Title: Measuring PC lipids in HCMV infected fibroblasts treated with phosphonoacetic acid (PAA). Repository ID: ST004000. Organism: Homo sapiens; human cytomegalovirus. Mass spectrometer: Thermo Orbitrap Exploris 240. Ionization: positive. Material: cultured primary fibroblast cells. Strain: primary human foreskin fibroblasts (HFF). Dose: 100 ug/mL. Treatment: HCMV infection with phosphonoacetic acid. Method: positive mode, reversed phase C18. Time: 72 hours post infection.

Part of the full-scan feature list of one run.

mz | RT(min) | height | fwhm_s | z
317.241 | 19.31 | 5.0e5 | 471 | -
479.894 | 19.32 | 7.9e4 | 10 | -
520.436 | 19.32 | 7.2e4 | 14 | -
363.944 | 19.34 | 6.9e4 | 28 | -
234.185 | 19.34 | 6.5e4 | 24 | -
820.521 | 19.36 | 1.1e5 | 17 | -
577.421 | 19.37 | 1.3e5 | 43 | -
907.260 | 19.37 | 9.7e4 | 18 | 1
237.196 | 19.37 | 7.3e4 | 17 | -
550.628 | 19.39 | 6.2e4 | 7 | -
591.436 | 19.41 | 1.1e5 | 27 | -
544.138 | 19.41 | 8.3e4 | 15 | -
533.403 | 19.41 | 8.2e4 | 22 | -
447.347 | 19.41 | 8.1e4 | 31 | -
210.185 | 19.41 | 7.2e4 | 25 | -
471.795 | 19.42 | 7.5e4 | 26 | -
438.379 | 19.42 | 7.5e4 | 49 | -
213.204 | 19.42 | 7.3e4 | 23 | -
581.830 | 19.42 | 7.0e4 | 21 | -
592.457 | 19.42 | 6.5e4 | 10 | -
562.446 | 19.44 | 1.0e5 | 12 | -
453.478 | 19.44 | 8.3e4 | 23 | -
614.483 | 19.45 | 8.3e4 | 66 | -
422.327 | 19.45 | 7.3e4 | 46 | -
804.604 | 19.45 | 6.5e4 | 13 | -
624.236 | 19.47 | 8.9e4 | 40 | -
545.439 | 19.47 | 8.2e4 | 20 | -
468.005 | 19.47 | 6.7e4 | 14 | -
489.313 | 19.49 | 6.9e4 | 32 | -
258.180 | 19.50 | 1.4e5 | 22 | -
300.072 | 19.50 | 9.3e4 | 31 | -
496.420 | 19.50 | 7.9e4 | 42 | -
540.447 | 19.50 | 7.8e4 | 29 | -
422.839 | 19.50 | 6.6e4 | 9 | -
576.462 | 19.52 | 6.7e4 | 10 | -
510.052 | 19.53 | 1.2e5 | 37 | -
515.424 | 19.53 | 7.6e4 | 11 | -
311.294 | 19.53 | 6.2e4 | 5 | -
533.439 | 19.55 | 1.0e5 | 91 | -
699.256 | 19.55 | 9.1e4 | 30 | -
485.467 | 19.55 | 6.9e4 | 43 | -
658.510 | 19.55 | 6.2e4 | 6 | -
372.319 | 19.57 | 1.1e5 | 25 | -
626.282 | 19.57 | 9.3e4 | 29 | -
691.405 | 19.57 | 8.4e4 | 52 | -
266.223 | 19.58 | 9.7e4 | 39 | -
298.211 | 19.58 | 9.1e4 | 14 | -
223.181 | 19.58 | 6.1e4 | 10 | -
596.608 | 19.60 | 6.8e4 | 11 | -
227.206 | 19.61 | 6.3e4 | 13 | -
512.415 | 19.63 | 9.6e4 | 85 | -
240.232 | 19.63 | 8.5e4 | 49 | -
536.165 | 19.63 | 6.7e4 | 9 | -
352.898 | 19.65 | 8.0e4 | 27 | -
208.206 | 19.65 | 6.2e4 | 10 | -
312.326 | 19.66 | 9.0e4 | 7 | -
804.605 | 19.66 | 6.2e4 | 7 | -
556.442 | 19.68 | 8.0e4 | 24 | -
561.159 | 19.68 | 6.4e4 | 16 | -
468.389 | 19.69 | 6.6e4 | 50 | -
217.107 | 19.69 | 6.6e4 | 21 | -
277.180 | 19.71 | 9.1e4 | 21 | -
556.255 | 19.71 | 7.4e4 | 12 | -
566.888 | 19.74 | 9.2e4 | 22 | -
574.446 | 19.74 | 9.1e4 | 69 | -
211.194 | 19.76 | 9.3e4 | 23 | -
712.486 | 19.76 | 7.3e4 | 7 | -
540.447 | 19.76 | 7.0e4 | 24 | -
252.207 | 19.76 | 6.3e4 | 12 | -
520.436 | 19.77 | 9.3e4 | 34 | -
419.316 | 19.81 | 7.8e4 | 8 | -
479.893 | 19.81 | 6.3e4 | 14 | -
668.693 | 19.81 | 6.3e4 | 13 | -
379.916 | 19.84 | 8.9e4 | 67 | -
610.624 | 19.84 | 7.1e4 | 32 | -
908.258 | 19.84 | 6.6e4 | 12 | -
533.403 | 19.85 | 7.9e4 | 19 | -
226.217 | 19.87 | 2.0e5 | 243 | -
453.478 | 19.87 | 9.6e4 | 30 | -
209.165 | 19.87 | 7.4e4 | 6 | -
266.223 | 19.89 | 7.2e4 | 12 | -
724.534 | 19.89 | 6.4e4 | 13 | -
304.229 | 19.89 | 6.4e4 | 27 | -
318.244 | 19.90 | 1.3e5 | 15 | -
448.342 | 19.92 | 1.1e5 | 26 | -
221.117 | 19.92 | 9.4e4 | 14 | -
694.718 | 19.94 | 1.2e5 | 15 | -
719.436 | 19.94 | 1.2e5 | 18 | -
410.788 | 19.94 | 6.6e4 | 17 | -
687.203 | 19.95 | 7.1e4 | 6 | -
574.446 | 19.97 | 7.0e4 | 22 | -
556.255 | 20.00 | 6.8e4 | 17 | -
471.452 | 20.00 | 6.2e4 | 13 | -
438.378 | 20.02 | 8.8e4 | 44 | -
530.869 | 20.02 | 7.5e4 | 15 | -
297.219 | 20.03 | 2.4e5 | 83 | -
277.180 | 20.03 | 9.1e4 | 57 | -
215.220 | 20.03 | 6.9e4 | 8 | -
512.415 | 20.05 | 8.5e4 | 36 | -
279.093 | 20.06 | 1.6e5 | 9 | -
753.568 | 20.06 | 9.9e4 | 67 | -
447.347 | 20.06 | 9.3e4 | 41 | -
872.651 | 20.08 | 8.6e4 | 33 | -
496.420 | 20.10 | 8.6e4 | 55 | -
234.185 | 20.10 | 8.5e4 | 38 | -
561.434 | 20.10 | 8.0e4 | 13 | -
306.290 | 20.10 | 7.9e4 | 36 | -
815.585 | 20.10 | 7.1e4 | 14 | -
479.893 | 20.10 | 6.8e4 | 14 | -
422.326 | 20.11 | 1.3e5 | 12 | -
559.494 | 20.11 | 8.4e4 | 68 | -
658.510 | 20.11 | 6.4e4 | 12 | -
311.234 | 20.13 | 1.3e5 | 17 | -
562.402 | 20.13 | 1.3e5 | 6 | -
444.405 | 20.13 | 8.5e4 | 14 | -
550.259 | 20.13 | 8.1e4 | 111 | -
767.584 | 20.14 | 1.2e5 | 69 | -
431.238 | 20.14 | 8.3e4 | 40 | -
687.201 | 20.14 | 8.1e4 | 10 | -
468.389 | 20.16 | 7.2e4 | 45 | -
210.185 | 20.16 | 7.1e4 | 36 | -
237.196 | 20.16 | 6.7e4 | 33 | -
251.164 | 20.16 | 6.4e4 | 18 | -
726.502 | 20.18 | 1.0e5 | 56 | -
596.609 | 20.18 | 6.9e4 | 34 | -
699.256 | 20.19 | 9.2e4 | 28 | -
544.137 | 20.21 | 8.3e4 | 23 | -
575.175 | 20.22 | 6.6e4 | 12 | -
614.483 | 20.24 | 9.2e4 | 30 | -
545.439 | 20.24 | 8.8e4 | 21 | -
300.072 | 20.24 | 8.4e4 | 55 | -
733.452 | 20.24 | 8.2e4 | 37 | -
310.913 | 20.24 | 6.9e4 | 7 | -
208.206 | 20.24 | 6.4e4 | 6 | -
835.239 | 20.26 | 6.4e4 | 12 | -
871.648 | 20.27 | 1.6e5 | 13 | 1
820.521 | 20.29 | 9.3e4 | 17 | -
393.066 | 20.29 | 7.3e4 | 37 | -
804.604 | 20.29 | 7.1e4 | 11 | -
248.025 | 20.30 | 1.1e5 | 20 | -
566.888 | 20.32 | 8.3e4 | 73 | -
485.467 | 20.32 | 6.9e4 | 15 | -
467.493 | 20.34 | 8.2e4 | 24 | -
237.196 | 20.34 | 7.8e4 | 9 | -
712.486 | 20.35 | 8.2e4 | 9 | -
295.957 | 20.37 | 8.2e4 | 15 | -
236.173 | 20.37 | 7.6e4 | 16 | -
778.590 | 20.39 | 1.3e5 | 9 | -
468.842 | 20.39 | 6.2e4 | 23 | -
862.647 | 20.40 | 8.4e4 | 84 | -
515.424 | 20.40 | 7.1e4 | 9 | -
438.378 | 20.42 | 6.9e4 | 12 | -
436.342 | 20.43 | 1.7e5 | 27 | -
230.211 | 20.43 | 6.3e4 | 13 | -
702.863 | 20.45 | 6.3e4 | 10 | -
584.473 | 20.47 | 6.7e4 | 9 | -
561.434 | 20.47 | 6.4e4 | 17 | -
419.316 | 20.48 | 1.1e5 | 54 | -
906.259 | 20.48 | 8.6e4 | 46 | -
530.420 | 20.50 | 9.3e4 | 111 | -
515.847 | 20.50 | 7.0e4 | 12 | -
240.232 | 20.51 | 8.7e4 | 13 | -
707.491 | 20.51 | 7.5e4 | 7 | -
422.839 | 20.53 | 8.1e4 | 20 | -
207.186 | 20.55 | 9.0e4 | 15 | -
719.436 | 20.55 | 8.0e4 | 20 | -
540.447 | 20.55 | 7.4e4 | 30 | -
377.996 | 20.55 | 6.5e4 | 12 | -
482.892 | 20.56 | 1.0e5 | 11 | -
547.418 | 20.56 | 9.1e4 | 35 | -
453.478 | 20.56 | 8.4e4 | 70 | -
285.154 | 20.58 | 2.3e5 | 70 | -
237.196 | 20.58 | 7.8e4 | 15 | -
533.403 | 20.59 | 7.8e4 | 12 | -
544.137 | 20.59 | 7.3e4 | 21 | -
510.052 | 20.59 | 7.0e4 | 17 | -
211.194 | 20.59 | 6.9e4 | 53 | -
545.439 | 20.59 | 6.7e4 | 31 | -
611.184 | 20.61 | 9.1e4 | 18 | 1
209.081 | 20.61 | 8.1e4 | 13 | -
685.435 | 20.61 | 7.4e4 | 16 | -
262.050 | 20.63 | 6.2e4 | 13 | -
724.534 | 20.64 | 8.7e4 | 43 | -
476.374 | 20.64 | 7.4e4 | 22 | -
257.188 | 20.66 | 3.9e5 | 558 | -
216.196 | 20.66 | 1.1e5 | 21 | -
733.452 | 20.66 | 7.7e4 | 25 | -
699.256 | 20.67 | 7.1e4 | 28 | -
544.436 | 20.69 | 2.2e5 | 91 | -
447.347 | 20.69 | 8.9e4 | 9 | -
223.180 | 20.69 | 7.4e4 | 13 | -
707.491 | 20.69 | 7.0e4 | 13 | -
439.462 | 20.71 | 1.3e5 | 13 | -
491.392 | 20.71 | 6.7e4 | 11 | -
610.625 | 20.72 | 8.5e4 | 32 | -
614.483 | 20.72 | 8.4e4 | 12 | -
561.435 | 20.72 | 7.7e4 | 15 | -
363.790 | 20.72 | 7.5e4 | 14 | -
593.597 | 20.72 | 7.0e4 | 15 | -
213.204 | 20.74 | 7.5e4 | 99 | -
